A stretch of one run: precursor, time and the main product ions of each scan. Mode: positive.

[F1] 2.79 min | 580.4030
57.0718 <34>, 87.0473 <24>, 103.0347 <14>, 121.0644 <43>, 133.0836 <46>, 147.0810 <23>, 165.0909 <21>, 175.0933 <22>, 177.1175 <51>, 184.0725 <20>, 209.1126 <14>, 233.1847 <14>, 233.2010 <26>, 235.1216 <30>, 277.2155 <69>, 343.2152 <21>, 389.3450 <33>, 396.7533 <15>, 439.3418 <187>, 459.7661 <48>, 459.7850 <20>, 515.8270 <108>, 516.3428 <17>, 520.2598 <17>, 562.3502 <22>, 571.8857 <75>, 578.3203 <18>, 580.3997 <999>

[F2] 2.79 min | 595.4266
57.0713 <16>, 89.0568 <8>, 121.0654 <19>, 131.0704 <18>, 133.0914 <29>, 147.0799 <32>, 165.0906 <30>, 177.1184 <19>, 209.1116 <25>, 221.1400 <13>, 233.1837 <27>, 234.1943 <26>, 237.1456 <18>, 261.2233 <9>, 277.2149 <106>, 278.2191 <10>, 323.7347 <16>, 341.3040 <16>, 342.3100 <22>, 389.3557 <12>, 474.7797 <64>, 474.8072 <38>, 530.8548 <165>, 586.9008 <14>, 586.9181 <21>, 593.5182 <43>, 595.4312 <999>

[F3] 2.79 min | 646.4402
184.0716 <135>, 277.2136 <124>, 392.2868 <148>, 392.3036 <148>, 447.2617 <53>, 505.3873 <999>, 505.4122 <252>, 586.2771 <181>, 628.3925 <553>, 629.4598 <749>, 637.9229 <189>

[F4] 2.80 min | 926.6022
131.0684 <6>, 133.0808 <10>, 184.0716 <7>, 219.1318 <8>, 221.1411 <18>, 233.1855 <14>, 277.2107 <20>, 725.4541 <8>, 788.4276 <5>, 796.5675 <12>, 827.5170 <6>, 866.4813 <41>, 866.5547 <11>, 891.5651 <38>, 908.5076 <6>, 909.4821 <6>, 926.6044 <999>

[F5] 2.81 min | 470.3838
89.0586 <30>, 121.0627 <49>, 147.0811 <22>, 165.0900 <50>, 177.1076 <28>, 209.1172 <31>, 271.1515 <462>, 327.2184 <82>, 341.2361 <335>, 383.2812 <250>, 397.3042 <42>, 453.3562 <334>, 470.3816 <999>

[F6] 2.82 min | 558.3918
57.0723 <27>, 89.0611 <16>, 103.0365 <17>, 121.0641 <51>, 131.0711 <19>, 133.0848 <44>, 135.0802 <39>, 165.0828 <21>, 177.1074 <22>, 193.1222 <15>, 221.1501 <49>, 277.2010 <28>, 277.2116 <18>, 291.2315 <57>, 321.2384 <40>, 359.2023 <94>, 415.2721 <73>, 429.2771 <46>, 437.7611 <23>, 443.3037 <23>, 471.3254 <90>, 475.0065 <84>, 485.3505 <37>, 493.7869 <37>, 493.8231 <202>, 541.4101 <336>, 549.8834 <58>, 558.3891 <999>

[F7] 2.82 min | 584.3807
57.0725 <52>, 59.0654 <9>, 89.0610 <17>, 100.1091 <6>, 121.0631 <26>, 131.0728 <21>, 135.0772 <35>, 147.0828 <29>, 255.1605 <38>, 277.2188 <115>, 303.2274 <10>, 344.1223 <33>, 584.3783 <999>

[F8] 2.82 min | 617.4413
89.0588 <70>, 121.0625 <75>, 131.0690 <80>, 133.0850 <175>, 165.0885 <167>, 177.1118 <147>, 209.1162 <73>, 249.1854 <68>, 277.2168 <85>, 359.2122 <76>, 360.2138 <92>, 389.3409 <117>, 403.2252 <83>, 404.2365 <149>, 459.2857 <104>, 460.2998 <104>, 487.3273 <77>, 488.3285 <260>, 496.8098 <108>, 501.3255 <72>, 502.3563 <127>, 516.3703 <133>, 544.3826 <56>, 544.3997 <56>, 552.8658 <396>, 600.4559 <999>, 608.9263 <226>, 615.4796 <147>

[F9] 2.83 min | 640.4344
57.0718 <11>, 89.0597 <21>, 121.0645 <18>, 133.0858 <35>, 147.0803 <19>, 177.1128 <19>, 233.1932 <30>, 251.1452 <10>, 259.1996 <14>, 259.2121 <17>, 265.1570 <10>, 277.2161 <53>, 303.2299 <26>, 330.7204 <14>, 335.2274 <25>, 352.7333 <23>, 367.7570 <9>, 374.7410 <26>, 396.7670 <15>, 467.3077 <13>, 478.2697 <13>, 488.3550 <13>, 555.3602 <39>, 575.8474 <40>, 599.3695 <11>, 631.9178 <138>, 634.4128 <32>, 640.4328 <999>

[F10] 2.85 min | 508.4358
57.0715 <41>, 57.0837 <30>, 100.1107 <483>, 121.0641 <103>, 265.1626 <22>, 443.8100 <255>, 491.2867 <30>, 491.3274 <30>, 499.3754 <90>, 508.4346 <999>

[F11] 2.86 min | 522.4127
100.1116 <133>, 522.4070 <999>

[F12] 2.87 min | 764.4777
121.0633 <5>, 131.0678 <7>, 133.0827 <5>, 163.1119 <8>, 165.0874 <8>, 233.1909 <12>, 277.2103 <26>, 277.2215 <10>, 321.2371 <8>, 542.8152 <14>, 555.3564 <14>, 579.5187 <18>, 579.5560 <15>, 699.9081 <24>, 747.5642 <8>, 764.4793 <999>

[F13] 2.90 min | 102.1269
60.0470 <318>, 60.0830 <177>, 102.1299 <999>

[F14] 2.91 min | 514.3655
57.0685 <18>, 57.0715 <27>, 103.0410 <25>, 121.0660 <112>, 133.0874 <37>, 147.1048 <88>, 165.0918 <42>, 175.0972 <43>, 177.1097 <11>, 235.1244 <37>, 255.1609 <52>, 265.1797 <53>, 315.1833 <57>, 329.2032 <73>, 371.2318 <31>, 371.2523 <93>, 385.2567 <16>, 399.2681 <32>, 441.3172 <17>, 449.7915 <34>, 497.3814 <108>, 505.8461 <18>, 505.8749 <109>, 514.3669 <999>

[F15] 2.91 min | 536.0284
57.0720 <173>, 87.0441 <60>, 89.0627 <116>, 117.0669 <61>, 121.0641 <248>, 122.0679 <12>, 131.0673 <64>, 133.0852 <125>, 147.0642 <27>, 147.0788 <95>, 165.0891 <130>, 175.0954 <79>, 175.1093 <15>, 179.1252 <15>, 191.1027 <46>, 209.1246 <81>, 233.1882 <226>, 259.2092 <36>, 277.2251 <177>, 346.2601 <63>, 367.1963 <86>, 374.7331 <22>, 415.7500 <91>, 471.8013 <122>, 527.8700 <26>, 536.0275 <999>

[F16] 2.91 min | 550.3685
57.0711 <23>, 85.0275 <8>, 89.0613 <12>, 121.0674 <42>, 133.0831 <12>, 149.0957 <16>, 159.0693 <32>, 159.1178 <5>, 165.0901 <52>, 175.0925 <17>, 177.1116 <17>, 191.0919 <12>, 233.1947 <45>, 233.2103 <13>, 234.1931 <7>, 277.2127 <14>, 277.2245 <71>, 345.7429 <8>, 392.2845 <104>, 392.2965 <42>, 396.7508 <17>, 497.3524 <29>, 550.3708 <999>

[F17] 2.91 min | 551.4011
57.0713 <53>, 87.0455 <14>, 89.0615 <22>, 121.0647 <27>, 131.0711 <9>, 133.0864 <29>, 147.0818 <27>, 165.0882 <17>, 177.1097 <33>, 209.1174 <9>, 219.1263 <9>, 221.1406 <14>, 233.1891 <24>, 277.2193 <17>, 278.2282 <10>, 309.1983 <19>, 322.2516 <9>, 386.2367 <9>, 389.3410 <18>, 393.2948 <9>, 430.7639 <87>, 486.8274 <209>, 542.8992 <56>, 549.6498 <25>, 551.4024 <999>

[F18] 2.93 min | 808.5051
88.1159 <24>, 133.0882 <42>, 165.0932 <14>, 184.0766 <10>, 259.2092 <35>, 277.2144 <59>, 679.4697 <77>, 693.4666 <29>, 790.4413 <21>, 791.5270 <10>, 791.5723 <98>, 791.6104 <10>, 808.5142 <999>

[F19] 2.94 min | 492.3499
57.0719 <50>, 121.0706 <17>, 124.9970 <17>, 147.0799 <13>, 371.7129 <30>, 389.3331 <21>, 427.7746 <156>, 433.2716 <33>, 483.8429 <46>, 492.3499 <999>

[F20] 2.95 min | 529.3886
57.0724 <58>, 89.0608 <26>, 121.0639 <25>, 133.0851 <31>, 135.0826 <10>, 147.0788 <11>, 149.0929 <10>, 165.0880 <11>, 177.1117 <24>, 233.1899 <16>, 277.2142 <49>, 309.1940 <10>, 315.1774 <21>, 316.1782 <11>, 321.2461 <14>, 371.2445 <11>, 372.2498 <9>, 397.2277 <12>, 400.2446 <32>, 400.2680 <7>, 408.7502 <79>, 459.2662 <7>, 464.8104 <149>, 465.3184 <10>, 512.3974 <25>, 520.8774 <79>, 527.7106 <15>, 529.3883 <999>

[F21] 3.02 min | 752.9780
89.0602 <17>, 121.0648 <14>, 133.0854 <42>, 147.0798 <13>, 165.0891 <15>, 175.0968 <13>, 177.1120 <26>, 233.1895 <47>, 277.2144 <91>, 278.2177 <16>, 321.2431 <19>, 451.2312 <11>, 623.3653 <15>, 735.4876 <191>, 736.4890 <20>, 752.9886 <999>

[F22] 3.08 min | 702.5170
89.0637 <6>, 103.0358 <6>, 133.0873 <11>, 147.0668 <12>, 177.1137 <7>, 184.0759 <12>, 233.1903 <7>, 261.2220 <25>, 267.1187 <12>, 277.2266 <6>, 291.1974 <30>, 313.1628 <6>, 335.2177 <15>, 335.2347 <13>, 379.2346 <10>, 423.2897 <13>, 461.2361 <31>, 485.2986 <12>, 543.3929 <31>, 543.4146 <37>, 573.3613 <112>, 573.3981 <7>, 684.4045 <14>, 684.4427 <33>, 685.4246 <7>, 685.4913 <137>, 685.5231 <12>, 702.5156 <999>

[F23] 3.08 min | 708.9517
57.0707 <61>, 89.0608 <101>, 121.0633 <59>, 133.0849 <193>, 147.0782 <114>, 165.0887 <95>, 175.0940 <106>, 177.1142 <172>, 233.1906 <187>, 259.1975 <91>, 277.2197 <481>, 278.2229 <118>, 279.2301 <56>, 303.2271 <82>, 321.2458 <256>, 579.3470 <81>, 691.4624 <999>, 692.4735 <172>

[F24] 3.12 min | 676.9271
57.0718 <26>, 87.0465 <36>, 89.0576 <24>, 119.0540 <17>, 121.0606 <34>, 133.0875 <80>, 165.0939 <27>, 221.1043 <8>, 221.1421 <8>, 233.1887 <83>, 247.2080 <24>, 277.2153 <182>, 278.2166 <65>, 293.1250 <35>, 309.1815 <18>, 376.3310 <45>, 409.3043 <31>, 504.3091 <81>, 505.3192 <12>, 546.3423 <24>, 547.3540 <12>, 547.3771 <36>, 659.4695 <53>, 659.5041 <179>, 676.9242 <999>

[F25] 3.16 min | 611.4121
57.0757 <16>, 57.0794 <9>, 89.0615 <12>, 121.0593 <14>, 165.0844 <11>, 175.0935 <24>, 177.1095 <16>, 219.1783 <12>, 233.1928 <19>, 263.1562 <33>, 277.2147 <21>, 314.1645 <29>, 611.4128 <999>

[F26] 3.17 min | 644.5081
133.0877 <40>, 177.1127 <41>, 336.0829 <13>, 403.2256 <23>, 427.3088 <15>, 459.2577 <15>, 459.2971 <56>, 503.3748 <286>, 515.3481 <46>, 515.3645 <36>, 571.4162 <40>, 571.4376 <40>, 602.3408 <26>, 627.4807 <189>, 644.5041 <999>

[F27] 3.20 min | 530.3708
57.0711 <247>, 89.0636 <309>, 131.0710 <375>, 165.0895 <105>, 233.1827 <250>, 277.2149 <681>, 414.2748 <999>, 513.4033 <742>, 521.8527 <187>

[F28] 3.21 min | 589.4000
57.0716 <23>, 87.0472 <37>, 89.0601 <24>, 121.0672 <23>, 133.0837 <25>, 147.0840 <6>, 165.0876 <33>, 175.0901 <16>, 177.1045 <24>, 183.1079 <29>, 209.1189 <18>, 233.1857 <19>, 253.1105 <24>, 263.1943 <38>, 277.2172 <51>, 277.2343 <33>, 279.1688 <10>, 323.7372 <16>, 335.2427 <6>, 353.2024 <17>, 355.1685 <26>, 524.8373 <42>, 561.2961 <14>, 580.8871 <44>, 585.3878 <29>, 587.5155 <22>, 589.3987 <999>

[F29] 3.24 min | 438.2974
112.9994 <143>, 169.0249 <670>, 421.2701 <999>, 438.3013 <216>

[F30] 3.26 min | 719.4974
88.1127 <250>, 89.0561 <97>, 133.0862 <119>, 175.0955 <181>, 177.1165 <410>, 191.1078 <189>, 233.1933 <262>, 563.3594 <81>, 659.2590 <528>, 701.4659 <91>, 702.5317 <999>

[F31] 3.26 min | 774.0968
59.0619 <424>, 184.0715 <999>, 617.3964 <457>

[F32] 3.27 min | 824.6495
133.0949 <123>, 147.0820 <98>, 184.0731 <189>, 277.2170 <127>, 278.2190 <102>, 390.3452 <140>, 391.3576 <151>, 392.3523 <100>, 581.3400 <196>, 583.3702 <98>, 693.4518 <174>, 694.4686 <697>, 695.4696 <701>, 789.5310 <171>, 806.4551 <115>, 806.5201 <115>, 806.5810 <202>, 807.4803 <115>, 807.5931 <999>

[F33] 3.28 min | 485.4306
57.0713 <69>, 89.0608 <58>, 100.1113 <344>, 121.0674 <143>, 133.0898 <88>, 165.0883 <118>, 166.0986 <246>, 209.1160 <66>, 271.1525 <397>, 272.1616 <403>, 369.2617 <323>, 370.2640 <999>, 468.3760 <498>, 468.3906 <99>

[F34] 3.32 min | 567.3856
57.0754 <19>, 121.0696 <71>, 135.0758 <20>, 165.0882 <22>, 177.0928 <34>, 191.1085 <35>, 209.1204 <50>, 263.2037 <56>, 502.8091 <19>, 567.3882 <999>

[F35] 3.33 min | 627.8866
87.0443 <159>, 89.0607 <108>, 133.0901 <131>, 177.1050 <152>, 178.1151 <304>, 515.3672 <259>, 627.8867 <999>

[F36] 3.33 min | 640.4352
57.0730 <21>, 87.0452 <10>, 89.0613 <10>, 121.0650 <37>, 131.0711 <10>, 133.0860 <20>, 147.0797 <21>, 149.0957 <8>, 165.0898 <37>, 175.0962 <11>, 177.1119 <14>, 191.1021 <15>, 209.1180 <15>, 233.1899 <74>, 235.1247 <12>, 259.2059 <11>, 277.2165 <98>, 303.2323 <8>, 321.2434 <16>, 352.7329 <8>, 374.7450 <8>, 519.7957 <18>, 555.3505 <12>, 575.8574 <21>, 599.3781 <14>, 631.9193 <9>, 638.3914 <12>, 640.4333 <999>

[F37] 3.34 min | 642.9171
57.0725 <46>, 87.0439 <6>, 121.0619 <24>, 122.0695 <26>, 133.0860 <8>, 135.0758 <11>, 147.0783 <31>, 157.0823 <9>, 165.0900 <18>, 167.1018 <12>, 209.1176 <13>, 233.1890 <59>, 234.1966 <47>, 235.1314 <21>, 235.1974 <18>, 267.1299 <15>, 277.2207 <52>, 278.2207 <46>, 279.2220 <60>, 283.1761 <12>, 333.1920 <8>, 355.2101 <26>, 363.1826 <9>, 397.2679 <18>, 407.2027 <7>, 515.3704 <21>, 627.3124 <12>, 642.9210 <999>

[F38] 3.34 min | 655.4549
57.0716 <12>, 121.0660 <13>, 131.0698 <15>, 133.0856 <20>, 175.0968 <24>, 211.1254 <11>, 277.2146 <38>, 321.2506 <14>, 323.7379 <14>, 582.2486 <14>, 638.3061 <269>, 646.9383 <20>, 655.4512 <999>

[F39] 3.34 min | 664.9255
57.0733 <40>, 87.0512 <41>, 89.0611 <91>, 121.0638 <71>, 133.0853 <96>, 147.0802 <107>, 177.1097 <155>, 191.1039 <74>, 209.1214 <54>, 221.1362 <98>, 233.1951 <176>, 234.1999 <67>, 259.2136 <61>, 277.2145 <318>, 278.2210 <63>, 279.1607 <63>, 303.2306 <49>, 321.2349 <96>, 407.1978 <139>, 535.3143 <116>, 647.4356 <999>

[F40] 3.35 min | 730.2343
131.0714 <143>, 184.0702 <978>, 459.2953 <267>, 559.3925 <295>, 699.1752 <329>, 715.5303 <999>

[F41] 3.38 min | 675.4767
88.1135 <151>, 121.0678 <49>, 131.0703 <57>, 177.1094 <79>, 184.0710 <61>, 219.1269 <44>, 233.1817 <151>, 277.2197 <124>, 342.3022 <110>, 392.2882 <59>, 431.2808 <62>, 534.4343 <172>, 675.4791 <999>

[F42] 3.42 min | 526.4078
267.1228 <175>, 285.1286 <323>, 379.2517 <191>, 385.2749 <140>, 397.2459 <249>, 526.4083 <999>

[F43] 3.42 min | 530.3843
57.0721 <61>, 133.0877 <93>, 165.0908 <208>, 273.2181 <178>, 273.2301 <223>, 277.2204 <45>, 530.3909 <999>

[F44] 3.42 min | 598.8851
57.0725 <54>, 59.0504 <15>, 121.0602 <42>, 121.0704 <16>, 131.0763 <34>, 133.0828 <46>, 147.0798 <12>, 165.0973 <13>, 166.0854 <13>, 167.1147 <26>, 175.0954 <13>, 177.1295 <13>, 209.1145 <14>, 210.1209 <7>, 233.1890 <37>, 234.1907 <87>, 260.2181 <72>, 277.2086 <16>, 277.2165 <49>, 278.2241 <25>, 311.1763 <26>, 321.2453 <27>, 359.2036 <9>, 407.2012 <20>, 451.2326 <42>, 509.2390 <11>, 535.3124 <34>, 598.8889 <999>

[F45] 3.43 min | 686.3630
279.1531 <45>, 341.3077 <99>, 357.0588 <51>, 515.3671 <182>, 545.4186 <999>

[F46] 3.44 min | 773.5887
59.0631 <406>, 89.0607 <443>, 100.1124 <999>, 102.1291 <356>, 133.0828 <407>, 184.0714 <638>, 184.0867 <319>

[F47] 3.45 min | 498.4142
57.0736 <26>, 89.0665 <24>, 121.0663 <101>, 133.0841 <44>, 165.0913 <54>, 177.1116 <34>, 209.1180 <110>, 271.1517 <568>, 277.2126 <42>, 327.2223 <239>, 344.9456 <47>, 369.2617 <527>, 372.9906 <65>, 383.2678 <170>, 383.2854 <80>, 397.2992 <34>, 481.3282 <37>, 481.3919 <367>, 498.4128 <999>

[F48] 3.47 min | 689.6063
89.0609 <46>, 133.0865 <131>, 165.0911 <57>, 177.1132 <98>, 209.1175 <43>, 221.1385 <41>, 277.2174 <115>, 278.2216 <100>, 390.3461 <86>, 447.2603 <188>, 448.2637 <284>, 559.3852 <359>, 560.3885 <999>, 672.5145 <732>

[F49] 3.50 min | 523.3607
121.0649 <93>, 263.2126 <83>, 523.3563 <999>

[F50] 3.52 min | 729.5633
59.0615 <598>, 59.0764 <252>, 100.1072 <328>, 102.1273 <953>, 103.1330 <999>, 121.0618 <361>, 133.0857 <378>, 184.0726 <501>

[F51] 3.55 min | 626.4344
88.1114 <27>, 626.4252 <999>

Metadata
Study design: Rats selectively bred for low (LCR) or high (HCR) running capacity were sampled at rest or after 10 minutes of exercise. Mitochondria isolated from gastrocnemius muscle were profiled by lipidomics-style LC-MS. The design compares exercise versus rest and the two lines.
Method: positive mode
Run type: pooled QC
Data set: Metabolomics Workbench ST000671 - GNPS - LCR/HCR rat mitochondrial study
